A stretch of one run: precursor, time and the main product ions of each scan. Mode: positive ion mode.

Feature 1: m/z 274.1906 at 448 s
- 126.049 (20);
- 139.058 (32);
- 145.023 (37);
- 161.073 (84);
- 163.035 (69);
- 181.045 (38);
- 183.086 (65);
- 189.051 (41);
- 192.966 (43);
- 207.063 (100);
- 210.977 (63);
- 225.074 (17);
- 226.973 (20);
- 228.988 (78);
- 233.079 (48);
- 251.091 (93);
- 257.057 (25);
- 274.191 (95)

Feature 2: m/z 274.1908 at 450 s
- 100.996 (14);
- 119.007 (31);
- 126.050 (14);
- 139.059 (25);
- 145.024 (32);
- 148.064 (27);
- 161.072 (74);
- 163.035 (65);
- 181.046 (51);
- 183.086 (91);
- 189.052 (41);
- 207.062 (100);
- 210.977 (18);
- 225.074 (25);
- 228.989 (37);
- 233.079 (51);
- 251.092 (82);
- 274.193 (92)

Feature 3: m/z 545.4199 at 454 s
- 487.381 (1);
- 503.342 (1);
- 543.403 (2);
- 545.420 (100)

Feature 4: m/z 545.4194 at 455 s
- 487.380 (1);
- 503.342 (1);
- 543.400 (2);
- 545.419 (100)

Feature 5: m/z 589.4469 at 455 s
- 547.368 (1);
- 586.434 (1);
- 587.433 (2);
- 589.448 (100)

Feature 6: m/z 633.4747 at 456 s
- 133.092 (1);
- 591.400 (2);
- 630.464 (1);
- 631.464 (4);
- 633.475 (100)

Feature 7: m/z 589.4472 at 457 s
- 547.370 (1);
- 586.439 (1);
- 587.433 (3);
- 589.447 (100)

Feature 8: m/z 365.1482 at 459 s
- 105.037 (12);
- 133.107 (7);
- 207.062 (14);
- 233.078 (9);
- 243.108 (10);
- 251.088 (11);
- 277.105 (10);
- 335.200 (15);
- 362.245 (20);
- 362.744 (18);
- 363.311 (8);
- 365.150 (100)

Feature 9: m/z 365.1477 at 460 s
- 207.060 (9);
- 233.073 (5);
- 243.106 (5);
- 245.086 (5);
- 251.090 (15);
- 303.194 (5);
- 335.196 (6);
- 362.248 (7);
- 362.740 (9);
- 363.258 (5);
- 365.148 (100)

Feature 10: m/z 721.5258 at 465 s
- 718.510 (1);
- 719.467 (2);
- 721.526 (100)

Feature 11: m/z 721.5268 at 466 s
- 718.454 (1);
- 718.498 (1);
- 718.538 (1);
- 719.481 (2);
- 721.525 (100)

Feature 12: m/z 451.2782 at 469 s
- 85.104 (2);
- 89.063 (5);
- 133.093 (3);
- 163.118 (3);
- 205.164 (11);
- 206.169 (3);
- 215.149 (5);
- 229.165 (8);
- 233.160 (15);
- 239.157 (4);
- 247.178 (3);
- 395.214 (8);
- 435.338 (5);
- 448.323 (6);
- 449.258 (3);
- 449.312 (6);
- 449.330 (7);
- 451.278 (100)

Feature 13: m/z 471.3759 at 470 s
- 109.106 (1);
- 161.137 (1);
- 229.163 (2);
- 233.084 (1);
- 251.053 (2);
- 307.118 (2);
- 329.214 (1);
- 363.182 (2);
- 367.311 (1);
- 383.341 (1);
- 384.347 (2);
- 413.334 (2);
- 425.356 (1);
- 453.349 (7);
- 454.354 (4);
- 468.340 (1);
- 469.354 (11);
- 471.378 (100)

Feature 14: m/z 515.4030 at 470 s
- 69.075 (1);
- 121.104 (1);
- 123.086 (1);
- 133.107 (1);
- 140.112 (3);
- 145.107 (1);
- 151.080 (1);
- 191.181 (1);
- 197.136 (1);
- 374.319 (1);
- 457.362 (1);
- 475.334 (1);
- 496.391 (2);
- 497.379 (1);
- 512.320 (1);
- 512.379 (2);
- 513.372 (8);
- 515.404 (100)

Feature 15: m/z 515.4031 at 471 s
- 95.089 (1);
- 119.089 (1);
- 122.101 (1);
- 140.112 (6);
- 142.030 (1);
- 149.137 (1);
- 161.137 (1);
- 190.177 (1);
- 221.165 (1);
- 496.385 (1);
- 497.390 (1);
- 512.353 (1);
- 513.374 (8);
- 515.404 (100)

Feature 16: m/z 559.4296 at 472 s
- 189.171 (1);
- 261.152 (1);
- 279.239 (1);
- 317.220 (1);
- 335.226 (1);
- 337.244 (1);
- 347.303 (1);
- 441.328 (1);
- 501.393 (1);
- 504.266 (1);
- 515.321 (1);
- 543.417 (2);
- 555.895 (1);
- 556.304 (1);
- 556.390 (2);
- 557.319 (2);
- 557.400 (9);
- 559.429 (100)

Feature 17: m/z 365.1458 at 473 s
- 243.108 (4);
- 363.259 (3);
- 365.146 (100)

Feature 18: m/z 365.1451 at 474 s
- 89.062 (5);
- 98.980 (3);
- 243.105 (7);
- 317.209 (7);
- 348.303 (4);
- 363.216 (5);
- 363.260 (4);
- 365.146 (100)

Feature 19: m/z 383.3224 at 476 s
- 317.214 (3);
- 381.230 (3);
- 383.321 (100)

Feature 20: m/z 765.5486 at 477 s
- 133.090 (1);
- 177.115 (1);
- 333.285 (1);
- 337.114 (1);
- 369.311 (1);
- 449.310 (12);
- 450.319 (4);
- 451.310 (1);
- 761.471 (1);
- 761.529 (1);
- 762.491 (2);
- 762.551 (2);
- 762.619 (1);
- 763.389 (1);
- 763.441 (2);
- 763.515 (3);
- 765.549 (100)

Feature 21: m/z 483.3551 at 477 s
- 109.104 (4);
- 121.104 (5);
- 147.122 (4);
- 171.122 (5);
- 207.179 (3);
- 217.124 (3);
- 217.199 (3);
- 283.168 (4);
- 298.280 (4);
- 424.208 (4);
- 480.279 (14);
- 480.358 (12);
- 480.564 (5);
- 481.376 (61);
- 483.360 (100)

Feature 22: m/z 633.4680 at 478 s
- 89.063 (1);
- 95.089 (1);
- 133.089 (2);
- 165.096 (1);
- 289.263 (2);
- 333.166 (1);
- 333.285 (2);
- 335.229 (1);
- 337.113 (1);
- 339.255 (2);
- 353.233 (1);
- 447.266 (1);
- 575.360 (1);
- 615.463 (1);
- 630.379 (2);
- 630.444 (4);
- 631.435 (11);
- 633.468 (100)

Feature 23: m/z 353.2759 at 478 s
- 351.222 (100);
- 353.274 (10)

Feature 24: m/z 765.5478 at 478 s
- 133.090 (1);
- 337.117 (1);
- 449.312 (9);
- 450.317 (3);
- 762.415 (1);
- 762.524 (1);
- 763.509 (2);
- 765.549 (100)

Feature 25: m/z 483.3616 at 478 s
- 109.104 (4);
- 135.121 (3);
- 137.138 (2);
- 149.138 (3);
- 298.283 (3);
- 443.306 (3);
- 467.324 (3);
- 480.274 (6);
- 480.367 (9);
- 481.376 (45);
- 483.357 (100)

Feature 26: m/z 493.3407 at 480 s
- 89.063 (4);
- 123.121 (4);
- 125.101 (3);
- 133.091 (6);
- 155.014 (3);
- 163.152 (5);
- 177.116 (5);
- 211.098 (8);
- 283.182 (3);
- 363.177 (3);
- 383.131 (4);
- 439.202 (16);
- 449.315 (31);
- 450.313 (11);
- 477.352 (3);
- 490.347 (5);
- 491.343 (44);
- 493.339 (100)

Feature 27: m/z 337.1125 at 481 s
- 292.265 (3);
- 335.195 (14);
- 337.112 (100)

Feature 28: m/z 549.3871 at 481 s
- 93.071 (1);
- 135.119 (1);
- 137.102 (1);
- 139.116 (1);
- 337.114 (3);
- 361.204 (1);
- 381.199 (1);
- 480.365 (1);
- 502.421 (1);
- 545.413 (2);
- 546.257 (1);
- 546.417 (49);
- 547.372 (14);
- 547.417 (13);
- 549.388 (100)

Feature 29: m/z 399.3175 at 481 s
- 337.112 (2);
- 337.199 (2);
- 397.300 (8);
- 399.316 (100)

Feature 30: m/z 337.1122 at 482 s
- 135.121 (4);
- 311.199 (3);
- 335.195 (8);
- 337.113 (100)

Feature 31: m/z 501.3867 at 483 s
- 199.097 (1);
- 337.217 (1);
- 339.226 (1);
- 483.356 (1);
- 498.290 (1);
- 499.283 (1);
- 499.355 (3);
- 501.386 (100)

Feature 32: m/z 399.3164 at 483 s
- 95.087 (3);
- 149.063 (2);
- 163.078 (2);
- 397.300 (7);
- 397.339 (4);
- 399.317 (100)

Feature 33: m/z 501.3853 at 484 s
- 339.228 (1);
- 499.356 (2);
- 501.385 (100)

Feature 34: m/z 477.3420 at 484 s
- 81.074 (2);
- 95.089 (2);
- 109.105 (2);
- 121.104 (2);
- 133.088 (2);
- 149.101 (2);
- 161.139 (2);
- 165.095 (2);
- 251.052 (6);
- 307.118 (6);
- 308.115 (2);
- 363.179 (8);
- 451.367 (2);
- 474.277 (2);
- 474.309 (2);
- 474.364 (3);
- 475.347 (11);
- 477.342 (100)

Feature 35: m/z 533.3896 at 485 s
- 97.103 (4);
- 119.089 (5);
- 123.121 (5);
- 125.101 (6);
- 233.120 (29);
- 235.137 (6);
- 281.182 (17);
- 283.196 (5);
- 307.119 (4);
- 309.211 (4);
- 311.227 (7);
- 323.263 (8);
- 363.182 (8);
- 493.333 (7);
- 516.373 (4);
- 530.382 (26);
- 531.381 (93);
- 533.391 (100)

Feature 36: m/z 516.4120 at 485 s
- 93.073 (3);
- 95.087 (6);
- 107.086 (5);
- 131.091 (4);
- 133.106 (3);
- 142.126 (15);
- 147.122 (5);
- 285.229 (3);
- 321.249 (5);
- 473.323 (4);
- 477.343 (35);
- 478.345 (9);
- 479.357 (5);
- 498.399 (4);
- 513.372 (32);
- 514.331 (6);
- 514.370 (16);
- 516.410 (100)

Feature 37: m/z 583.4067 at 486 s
- 117.092 (2);
- 133.090 (1);
- 175.136 (1);
- 267.163 (1);
- 317.179 (1);
- 331.187 (1);
- 359.217 (1);
- 389.262 (1);
- 487.342 (1);
- 563.379 (1);
- 565.394 (1);
- 580.399 (2);
- 580.883 (1);
- 581.306 (2);
- 581.389 (4);
- 581.452 (2);
- 583.404 (100)

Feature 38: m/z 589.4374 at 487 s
- 109.103 (2);
- 117.096 (2);
- 133.092 (1);
- 176.995 (2);
- 233.080 (2);
- 317.180 (10);
- 318.180 (3);
- 333.280 (2);
- 377.294 (2);
- 569.451 (2);
- 571.438 (2);
- 572.453 (2);
- 573.410 (1);
- 586.433 (8);
- 586.904 (1);
- 587.311 (3);
- 587.416 (19);
- 589.438 (100)

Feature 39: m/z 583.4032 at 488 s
- 99.081 (1);
- 117.094 (1);
- 135.124 (1);
- 175.136 (1);
- 233.180 (1);
- 267.162 (1);
- 317.178 (1);
- 371.252 (1);
- 389.258 (1);
- 447.302 (1);
- 505.334 (1);
- 563.374 (1);
- 580.392 (2);
- 580.450 (1);
- 580.891 (1);
- 581.381 (3);
- 581.441 (2);
- 583.404 (100)

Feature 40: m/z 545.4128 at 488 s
- 95.086 (1);
- 119.089 (2);
- 128.111 (2);
- 141.132 (1);
- 147.122 (1);
- 149.100 (1);
- 150.129 (3);
- 156.140 (2);
- 233.123 (2);
- 261.194 (1);
- 337.112 (6);
- 500.339 (2);
- 503.336 (1);
- 542.329 (1);
- 542.425 (6);
- 543.340 (9);
- 543.398 (9);
- 545.411 (100)

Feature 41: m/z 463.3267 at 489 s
- 123.118 (2);
- 165.092 (2);
- 293.140 (2);
- 423.295 (2);
- 443.358 (2);
- 460.364 (4);
- 460.866 (2);
- 461.331 (58);
- 463.327 (100)

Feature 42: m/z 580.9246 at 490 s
- 117.093 (12);
- 175.136 (13);
- 180.994 (65);
- 199.006 (13);
- 235.005 (30);
- 237.058 (14);
- 244.989 (23);
- 263.000 (100);
- 264.005 (18);
- 319.066 (22);
- 375.126 (10);
- 393.144 (10);
- 447.302 (13);
- 577.389 (16);
- 577.424 (13);
- 578.387 (15);
- 578.417 (17);
- 579.385 (33)

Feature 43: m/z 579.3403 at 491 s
- 152.999 (8);
- 162.983 (8);
- 180.994 (45);
- 199.004 (7);
- 216.994 (5);
- 219.013 (6);
- 235.005 (39);
- 236.011 (6);
- 237.057 (11);
- 244.991 (16);
- 263.000 (100);
- 264.003 (7);
- 319.064 (13);
- 375.126 (5);
- 393.140 (6);
- 449.199 (8);
- 576.416 (6);
- 577.410 (17)

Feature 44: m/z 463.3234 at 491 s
- 107.088 (2);
- 165.094 (3);
- 460.311 (2);
- 461.331 (47);
- 463.326 (100)

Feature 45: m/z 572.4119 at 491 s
- 93.074 (12);
- 95.088 (23);
- 109.102 (14);
- 117.093 (20);
- 119.087 (13);
- 135.117 (13);
- 147.086 (11);
- 179.144 (15);
- 197.084 (24);
- 261.119 (18);
- 331.214 (13);
- 337.113 (25);
- 389.241 (12);
- 447.304 (15);
- 505.352 (16);
- 557.380 (12);
- 569.409 (100);
- 570.422 (47)

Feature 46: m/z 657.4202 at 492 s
- 133.089 (2);
- 221.132 (11);
- 233.083 (2);
- 235.135 (2);
- 265.121 (59);
- 266.126 (7);
- 279.138 (3);
- 337.111 (2);
- 415.298 (2);
- 613.426 (2);
- 619.908 (2);
- 653.882 (2);
- 653.947 (5);
- 654.347 (2);
- 654.447 (5);
- 655.348 (3);
- 655.445 (9);
- 657.419 (100)

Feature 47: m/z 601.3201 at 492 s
- 177.032 (3);
- 179.072 (13);
- 215.049 (2);
- 259.039 (17);
- 315.103 (41);
- 316.106 (6);
- 443.187 (4);
- 445.202 (2);
- 471.183 (10);
- 472.187 (2);
- 499.251 (12);
- 500.254 (3);
- 501.266 (5);
- 527.247 (16);
- 528.250 (5);
- 545.257 (18);
- 546.260 (5);
- 601.320 (100)

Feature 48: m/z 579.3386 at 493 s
- 152.999 (9);
- 162.982 (8);
- 180.993 (52);
- 199.005 (9);
- 216.993 (9);
- 219.010 (9);
- 235.005 (36);
- 237.057 (7);
- 244.990 (16);
- 263.000 (100);
- 264.003 (8);
- 291.070 (4);
- 293.121 (4);
- 319.062 (14);
- 375.128 (7);
- 393.136 (6);
- 449.197 (5);
- 577.414 (7)

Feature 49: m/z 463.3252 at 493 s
- 81.075 (4);
- 83.089 (4);
- 97.101 (4);
- 149.097 (9);
- 165.094 (75);
- 166.097 (6);
- 177.094 (7);
- 189.094 (4);
- 191.109 (15);
- 199.027 (4);
- 203.109 (6);
- 205.126 (11);
- 219.141 (8);
- 399.337 (4);
- 427.363 (10);
- 428.367 (5);
- 461.327 (32);
- 463.325 (100)

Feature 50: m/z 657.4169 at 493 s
- 221.130 (11);
- 222.132 (2);
- 265.121 (58);
- 266.122 (10);
- 267.125 (1);
- 279.141 (3);
- 337.114 (1);
- 349.191 (1);
- 415.290 (2);
- 519.265 (2);
- 613.433 (3);
- 653.874 (1);
- 653.948 (3);
- 654.395 (3);
- 654.458 (4);
- 654.942 (2);
- 655.441 (8);
- 657.417 (100)

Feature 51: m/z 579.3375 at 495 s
- 152.998 (5);
- 162.982 (9);
- 180.993 (48);
- 199.004 (8);
- 216.994 (8);
- 219.009 (9);
- 235.004 (30);
- 237.056 (9);
- 244.989 (17);
- 263.000 (100);
- 264.005 (11);
- 291.068 (5);
- 293.120 (4);
- 319.063 (14);
- 393.139 (4);
- 449.201 (7);
- 576.394 (6);
- 577.416 (13)

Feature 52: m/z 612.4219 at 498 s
- 81.072 (1);
- 117.093 (2);
- 259.040 (1);
- 269.143 (1);
- 279.234 (1);
- 317.178 (5);
- 331.216 (2);
- 336.230 (1);
- 389.260 (1);
- 539.254 (1);
- 561.244 (1);
- 609.340 (3);
- 609.415 (10);
- 609.475 (2);
- 609.914 (5);
- 610.348 (1);
- 610.426 (5);
- 612.422 (100)

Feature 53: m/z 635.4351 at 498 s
- 130.053 (19);
- 138.094 (9);
- 201.129 (15);
- 243.140 (85);
- 244.139 (10);
- 305.218 (10);
- 333.172 (16);
- 337.111 (8);
- 337.243 (9);
- 339.260 (9);
- 522.344 (18);
- 593.424 (9);
- 631.432 (9);
- 631.918 (9);
- 632.443 (61);
- 633.347 (18);
- 633.446 (100);
- 635.433 (78)

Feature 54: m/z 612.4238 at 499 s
- 117.093 (1);
- 123.121 (1);
- 157.105 (1);
- 236.168 (1);
- 259.035 (1);
- 261.138 (1);
- 269.142 (1);
- 279.238 (1);
- 315.103 (1);
- 317.175 (3);
- 389.261 (1);
- 597.447 (1);
- 609.340 (2);
- 609.417 (5);
- 609.919 (3);
- 610.335 (1);
- 610.433 (2);
- 612.422 (100)

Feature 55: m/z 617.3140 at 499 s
- 259.037 (13);
- 269.142 (15);
- 275.035 (7);
- 315.101 (29);
- 317.178 (18);
- 333.112 (7);
- 389.173 (9);
- 393.978 (8);
- 475.997 (10);
- 477.996 (13);
- 540.014 (35);
- 558.026 (15);
- 561.252 (7);
- 613.430 (8);
- 613.929 (36);
- 614.436 (26);
- 615.462 (60);
- 617.313 (100)

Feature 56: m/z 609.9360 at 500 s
- 117.094 (56);
- 133.089 (16);
- 175.135 (43);
- 215.141 (27);
- 233.177 (15);
- 265.121 (18);
- 277.218 (16);
- 279.238 (29);
- 359.230 (18);
- 389.259 (20);
- 447.302 (25);
- 505.338 (27);
- 563.380 (24);
- 606.404 (18);
- 607.324 (20);
- 607.425 (100);
- 608.343 (23);
- 608.428 (64)

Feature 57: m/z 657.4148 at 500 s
- 221.130 (16);
- 222.133 (2);
- 265.120 (100);
- 266.124 (14);
- 267.126 (1);
- 279.136 (3);
- 387.295 (2);
- 415.287 (2);
- 655.399 (3);
- 655.461 (2);
- 657.417 (23)

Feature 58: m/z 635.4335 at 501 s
- 201.128 (13);
- 233.157 (12);
- 243.138 (57);
- 244.140 (7);
- 251.204 (21);
- 277.222 (8);
- 289.221 (15);
- 293.215 (16);
- 305.216 (100);
- 306.218 (19);
- 307.229 (10);
- 323.229 (10);
- 375.295 (79);
- 376.298 (25);
- 393.306 (21);
- 632.445 (21);
- 633.466 (21);
- 635.435 (28)

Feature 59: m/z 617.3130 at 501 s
- 179.072 (14);
- 259.039 (13);
- 269.140 (24);
- 275.033 (7);
- 315.101 (27);
- 317.179 (11);
- 331.097 (7);
- 389.175 (13);
- 477.995 (9);
- 540.011 (26);
- 543.241 (9);
- 558.021 (9);
- 561.250 (11);
- 613.428 (7);
- 613.925 (38);
- 614.431 (17);
- 615.458 (41);
- 617.314 (100)

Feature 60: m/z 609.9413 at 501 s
- 81.032 (15);
- 117.092 (26);
- 118.096 (15);
- 175.135 (41);
- 233.180 (17);
- 267.161 (15);
- 279.236 (18);
- 313.204 (17);
- 331.213 (20);
- 389.256 (19);
- 447.280 (17);
- 563.383 (17);
- 564.399 (17);
- 572.477 (16);
- 606.424 (21);
- 607.416 (100);
- 608.389 (60);
- 608.428 (60)

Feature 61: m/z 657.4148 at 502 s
- 221.130 (16);
- 222.133 (2);
- 265.120 (100);
- 266.124 (13);
- 267.126 (1);
- 279.137 (2);
- 387.291 (2);
- 415.290 (3);
- 655.460 (2);
- 657.415 (26)

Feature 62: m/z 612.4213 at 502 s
- 117.093 (1);
- 157.104 (1);
- 175.137 (1);
- 233.179 (1);
- 269.138 (1);
- 315.101 (1);
- 317.176 (1);
- 389.179 (1);
- 389.254 (1);
- 447.300 (1);
- 505.333 (1);
- 563.384 (1);
- 609.338 (1);
- 609.418 (3);
- 609.907 (1);
- 610.349 (1);
- 610.428 (2);
- 612.421 (100)

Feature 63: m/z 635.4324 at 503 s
- 169.091 (7);
- 201.126 (11);
- 233.158 (8);
- 243.138 (54);
- 244.142 (7);
- 251.204 (17);
- 289.220 (22);
- 293.215 (17);
- 305.215 (100);
- 306.219 (21);
- 307.230 (14);
- 323.227 (9);
- 375.294 (71);
- 376.299 (26);
- 393.306 (19);
- 632.447 (23);
- 633.468 (26);
- 635.431 (29)

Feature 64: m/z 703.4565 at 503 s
- 142.049 (10);
- 149.062 (2);
- 182.081 (2);
- 221.136 (2);
- 283.130 (100);
- 284.133 (13);
- 285.134 (2);
- 297.147 (1);
- 365.143 (6);
- 415.320 (5);
- 443.321 (8);
- 444.319 (3);
- 659.447 (1);
- 700.416 (2);
- 700.466 (3);
- 700.516 (3);
- 701.483 (14);
- 703.458 (61)

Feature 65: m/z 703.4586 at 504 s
- 142.051 (4);
- 182.086 (2);
- 265.115 (2);
- 283.130 (75);
- 284.133 (7);
- 285.130 (2);
- 337.114 (2);
- 365.140 (7);
- 366.140 (2);
- 415.325 (6);
- 416.322 (1);
- 443.316 (5);
- 659.427 (3);
- 685.447 (3);
- 700.473 (7);
- 701.276 (1);
- 701.486 (62);
- 703.456 (100)

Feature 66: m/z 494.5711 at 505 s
- 109.102 (4);
- 243.139 (2);
- 283.270 (5);
- 451.324 (17);
- 452.329 (9);
- 477.358 (2);
- 491.323 (6);
- 492.322 (3);
- 494.572 (100)

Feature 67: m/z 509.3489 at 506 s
- 313.277 (7);
- 445.346 (5);
- 465.333 (8);
- 506.360 (12);
- 507.339 (36);
- 509.351 (100)

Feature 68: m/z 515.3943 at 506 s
- 265.117 (2);
- 475.321 (4);
- 477.341 (3);
- 512.351 (2);
- 513.295 (2);
- 513.362 (13);
- 513.466 (2);
- 515.396 (100)

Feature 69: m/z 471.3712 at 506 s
- 83.088 (2);
- 187.036 (2);
- 455.363 (2);
- 468.374 (2);
- 469.299 (2);
- 469.354 (4);
- 471.371 (100)

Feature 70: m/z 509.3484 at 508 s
- 340.178 (4);
- 449.340 (4);
- 465.337 (8);
- 466.339 (5);
- 506.355 (16);
- 507.364 (26);
- 509.345 (100)

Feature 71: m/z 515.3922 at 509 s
- 105.071 (1);
- 163.150 (2);
- 167.110 (1);
- 477.337 (4);
- 495.346 (2);
- 512.412 (2);
- 513.295 (3);
- 513.358 (14);
- 515.396 (100)

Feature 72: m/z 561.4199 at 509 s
- 133.089 (6);
- 144.080 (5);
- 207.140 (9);
- 227.133 (5);
- 245.143 (6);
- 251.125 (4);
- 281.176 (7);
- 309.201 (5);
- 311.217 (7);
- 313.277 (6);
- 337.240 (10);
- 339.256 (6);
- 374.305 (8);
- 515.311 (8);
- 558.422 (26);
- 559.133 (12);
- 559.405 (90);
- 561.415 (100)

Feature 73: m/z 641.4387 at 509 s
- 133.086 (4);
- 147.117 (2);
- 305.159 (11);
- 306.173 (2);
- 325.204 (2);
- 337.109 (3);
- 621.430 (3);
- 637.912 (2);
- 638.331 (2);
- 638.431 (8);
- 638.934 (3);
- 639.344 (2);
- 639.446 (14);
- 639.922 (4);
- 641.441 (100)

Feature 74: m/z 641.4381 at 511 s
- 117.091 (1);
- 133.090 (2);
- 166.089 (1);
- 175.135 (2);
- 177.114 (1);
- 233.180 (1);
- 255.160 (1);
- 305.159 (4);
- 325.203 (1);
- 389.259 (1);
- 447.296 (1);
- 621.443 (1);
- 638.441 (3);
- 638.916 (1);
- 639.358 (1);
- 639.429 (7);
- 639.913 (1);
- 641.440 (100)

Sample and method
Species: Homo sapiens
Mass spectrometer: impact
This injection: clinical group: type 1 diabetes; method: C18 reverse phase, positive ESI, Bruker Maxis Impact; material: feces; extract: methanol-water (1:1)
Project: SEED Grants - - Fecal
Accession: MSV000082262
